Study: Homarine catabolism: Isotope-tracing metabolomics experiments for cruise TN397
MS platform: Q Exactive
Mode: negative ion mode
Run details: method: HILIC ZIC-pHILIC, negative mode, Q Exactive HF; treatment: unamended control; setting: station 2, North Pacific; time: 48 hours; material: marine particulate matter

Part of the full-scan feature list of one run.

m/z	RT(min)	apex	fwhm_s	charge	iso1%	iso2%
251.104	2.30	1.5e5	6	-	-	-
288.157	2.30	1.4e5	5	-	-	-
146.045	2.30	1.2e5	7	-	-	-
359.194	2.30	8.4e4	7	-	-	-
267.146	2.32	6.6e4	8	-	-	-
289.093	2.33	1.5e5	12	-	-	-
134.046	2.33	8.8e4	27	-	-	-
152.986	2.33	6.0e4	11	-	-	-
169.098	2.36	1.8e5	98	-	-	-
61.027	2.36	9.4e4	14	-	-	-
114.935	2.36	4.6e4	13	-	-	-
61.001	2.38	3.2e5	5	-	-	-
90.970	2.38	8.0e4	14	-	-	-
257.939	2.38	6.6e4	10	-	-	-
84.027	2.39	7.4e4	15	-	-	-
74.993	2.39	6.4e4	28	-	-	-
114.055	2.39	5.1e4	16	-	-	-
204.089	2.39	4.7e4	6	-	-	-
102.055	2.41	1.9e5	184	-	-	-
85.040	2.41	4.9e4	11	-	-	-
115.006	2.42	4.3e4	15	-	-	-
122.035	2.44	3.4e5	4	-	-	-
161.046	2.44	1.2e5	6	-	-	-
112.039	2.44	1.1e5	8	-	-	-
127.003	2.44	6.4e4	16	-	-	-
142.040	2.44	6.1e4	6	-	-	-
112.051	2.44	5.1e4	7	-	-	-
80.024	2.44	4.9e4	6	-	-	-
119.048	2.44	4.7e4	7	-	-	-
79.956	2.44	4.3e4	10	-	-	-
199.073	2.45	5.4e4	11	-	-	-
61.043	2.45	5.2e4	10	-	-	-
107.049	2.48	5.7e4	33	-	-	-
96.044	2.50	4.3e4	8	-	-	-
215.010	2.50	4.0e4	15	-	-	-
154.998	2.52	7.3e4	10	-	-	-
226.941	2.52	4.7e4	31	-	-	-
76.987	2.55	4.2e5	4	-	-	-
122.035	2.55	3.5e5	5	-	-	-
133.059	2.55	1.0e5	27	-	-	-
68.024	2.55	8.5e4	27	-	-	-
112.014	2.55	7.8e4	18	-	-	-
230.105	2.55	4.7e4	10	-	-	-
176.082	2.55	4.5e4	4	-	-	-
210.059	2.56	1.8e5	18	-	-	-
214.080	2.56	1.1e5	29	-	-	-
93.020	2.56	7.1e4	16	-	-	-
211.912	2.56	6.7e4	25	-	-	-
228.089	2.56	4.9e4	17	-	-	-
129.030	2.56	4.5e4	15	-	-	-
61.003	2.58	1.2e5	4	-	-	-
185.083	2.58	8.8e4	15	-	-	-
115.003	2.58	7.9e4	22	-	-	-
96.019	2.58	5.9e4	22	-	-	-
212.131	2.58	4.3e4	8	-	-	-
158.072	2.59	9.5e4	16	-	-	-
191.093	2.59	7.2e4	10	-	-	-
115.050	2.59	5.1e4	26	-	-	-
137.071	2.59	4.7e4	7	-	-	-
110.071	2.59	4.4e4	9	-	-	-
211.074	2.59	4.4e4	6	-	-	-
85.028	2.61	2.3e5	16	-	-	-
115.006	2.61	3.9e4	8	-	-	-
140.046	2.62	7.2e4	19	-	-	-
80.011	2.62	4.2e4	9	-	-	-
113.023	2.62	4.1e4	14	-	-	-
122.035	2.64	3.2e5	11	-	-	-
61.036	2.64	1.2e5	27	-	-	-
93.045	2.64	7.6e4	26	-	-	-
114.935	2.65	9.1e4	9	-	-	-
134.059	2.65	7.1e4	16	-	-	-
196.063	2.65	4.9e4	16	-	-	-
117.055	2.65	4.8e4	12	-	-	-
155.035	2.65	4.3e4	10	-	-	-
61.002	2.68	2.3e5	4	-	-	-
116.933	2.68	6.6e4	8	-	-	-
244.130	2.68	4.3e4	7	-	-	-
96.984	2.70	3.9e4	12	-	-	-
116.024	2.71	1.9e5	4	-	-	-
114.935	2.71	1.2e5	9	-	-	-
61.027	2.71	1.0e5	41	-	-	-
109.941	2.71	4.1e4	7	-	-	-
337.906	2.73	7.2e4	10	-	-	-
83.043	2.73	6.8e4	16	-	-	-
209.045	2.73	4.9e4	6	-	-	-
214.081	2.74	1.2e5	25	-	-	-
80.024	2.74	5.9e4	5	-	-	-
473.283	2.74	3.9e4	7	-	-	-
122.035	2.76	4.0e5	5	-	-	-
140.046	2.76	1.0e5	8	-	-	-
123.019	2.76	7.9e4	8	-	-	-
94.004	2.76	7.9e4	10	-	-	-
150.030	2.76	7.4e4	20	-	-	-
61.004	2.76	7.2e4	14	-	-	-
213.089	2.76	6.4e4	9	-	-	-
119.035	2.76	5.4e4	7	-	-	-
146.054	2.76	5.2e4	21	-	-	-
147.030	2.76	5.1e4	30	-	-	-
248.766	2.76	4.8e4	6	-	-	-
151.051	2.76	4.2e4	5	-	-	-
61.017	2.77	4.2e5	10	-	-	-
112.051	2.79	8.4e4	10	-	-	-
169.051	2.79	7.6e4	20	-	-	-
158.072	2.79	7.5e4	6	-	-	-
156.056	2.79	6.3e4	25	-	-	-
91.039	2.79	5.2e4	72	-	-	-
176.082	2.79	5.1e4	6	-	-	-
126.030	2.79	4.4e4	10	-	-	-
158.035	2.79	4.0e4	9	-	-	-
244.131	2.80	5.8e4	18	-	-	-
157.011	2.82	5.6e4	91	-	-	-
191.093	2.84	5.0e4	8	-	-	-
201.089	2.84	5.0e4	7	-	-	-
311.169	2.84	5.0e4	9	-	-	-
115.006	2.84	4.0e4	6	-	-	-
221.154	2.87	5.3e4	26	-	-	-
61.043	2.87	5.1e4	12	-	-	-
157.086	2.87	4.8e4	5	-	-	-
79.956	2.87	4.5e4	9	-	-	-
126.952	2.90	9.3e4	10	-	-	-
176.082	2.91	8.8e4	5	-	-	-
174.067	2.91	8.3e4	9	-	-	-
228.070	2.91	7.2e4	41	-	-	-
221.068	2.91	4.9e4	6	-	-	-
112.985	2.91	4.0e4	9	-	-	-
61.017	2.93	4.0e5	4	-	-	-
196.910	2.93	6.5e4	8	-	-	-
137.046	2.94	7.9e4	15	-	-	-
201.078	2.94	5.4e4	8	-	-	-
150.030	2.94	4.4e4	7	-	-	-
122.035	2.96	3.5e5	16	-	-	-
164.046	2.97	8.2e4	14	-	-	-
134.059	2.97	6.7e4	7	-	-	-
133.991	2.97	5.9e4	18	-	-	-
193.073	2.97	5.3e4	6	-	-	-
126.030	2.97	4.0e4	6	-	-	-
226.932	2.97	4.0e4	7	-	-	-
61.222	2.99	5.2e4	6	-	-	-
146.024	2.99	4.0e4	11	-	-	-
241.083	3.00	8.4e4	28	-	-	-
114.935	3.00	6.7e4	7	-	-	-
304.079	3.00	6.5e4	33	-	-	-
125.071	3.00	5.5e4	13	-	-	-
311.169	3.00	5.3e4	8	-	-	-
96.984	3.00	4.5e4	15	-	-	-
87.019	3.02	7.8e4	11	-	-	-
213.089	3.03	6.4e4	12	-	-	-
115.006	3.03	4.6e4	6	-	-	-
85.040	3.05	5.8e4	32	-	-	-
115.050	3.05	5.1e4	5	-	-	-
76.987	3.06	2.7e5	4	-	-	-
100.003	3.06	3.9e4	5	-	-	-
117.055	3.08	5.4e4	9	-	-	-
119.016	3.09	8.9e4	13	-	-	-
116.933	3.11	4.0e4	7	-	-	-
109.941	3.12	5.3e4	26	-	-	-
239.140	3.14	6.9e4	62	-	-	-
137.940	3.15	2.4e5	52	-	-	-
187.108	3.15	1.8e5	37	-	-	-
211.073	3.15	5.7e4	17	-	-	-
337.906	3.15	4.3e4	13	-	-	-
123.856	3.15	4.0e4	5	-	-	-
204.089	3.18	1.2e5	12	-	-	-
202.073	3.18	1.1e5	5	-	-	-
248.766	3.18	7.4e4	13	-	-	-
101.035	3.18	7.0e4	8	-	-	-
221.155	3.18	6.0e4	30	-	-	-
228.089	3.18	5.9e4	5	-	-	-
211.912	3.18	5.5e4	11	-	-	-
132.019	3.18	5.3e4	16	-	-	-
123.900	3.18	4.0e4	24	-	-	-
76.987	3.20	4.0e5	5	-	-	-
201.089	3.20	8.1e4	5	-	-	-
249.178	3.20	6.3e4	12	-	-	-
139.937	3.20	6.2e4	11	-	-	-
126.038	3.20	5.6e4	13	-	-	-
155.035	3.20	5.5e4	8	-	-	-
149.054	3.20	5.1e4	5	-	-	-
227.105	3.20	5.1e4	6	-	-	-
127.039	3.22	4.8e4	6	-	-	-
239.113	3.22	4.8e4	7	-	-	-
143.035	3.22	4.0e4	6	-	-	-
126.030	3.22	4.0e4	6	-	-	-
219.081	3.23	7.8e4	16	-	-	-
185.012	3.23	6.7e4	19	-	-	-
68.024	3.26	1.2e5	24	-	-	-
196.062	3.26	5.4e4	9	-	-	-
115.003	3.26	3.8e4	12	-	-	-
152.038	3.28	4.0e4	7	-	-	-
292.192	3.28	4.0e4	9	-	-	-
61.002	3.29	2.5e5	7	-	-	-
95.975	3.29	6.8e4	86	-	-	-
238.128	3.29	5.9e4	39	-	-	-
112.051	3.31	1.1e5	8	-	-	-
94.004	3.31	8.8e4	10	-	-	-
72.992	3.31	7.8e4	16	-	-	-
179.057	3.31	7.8e4	11	-	-	-
87.019	3.31	7.2e4	15	-	-	-
112.014	3.31	5.2e4	21	-	-	-
112.039	3.31	4.9e4	29	-	-	-
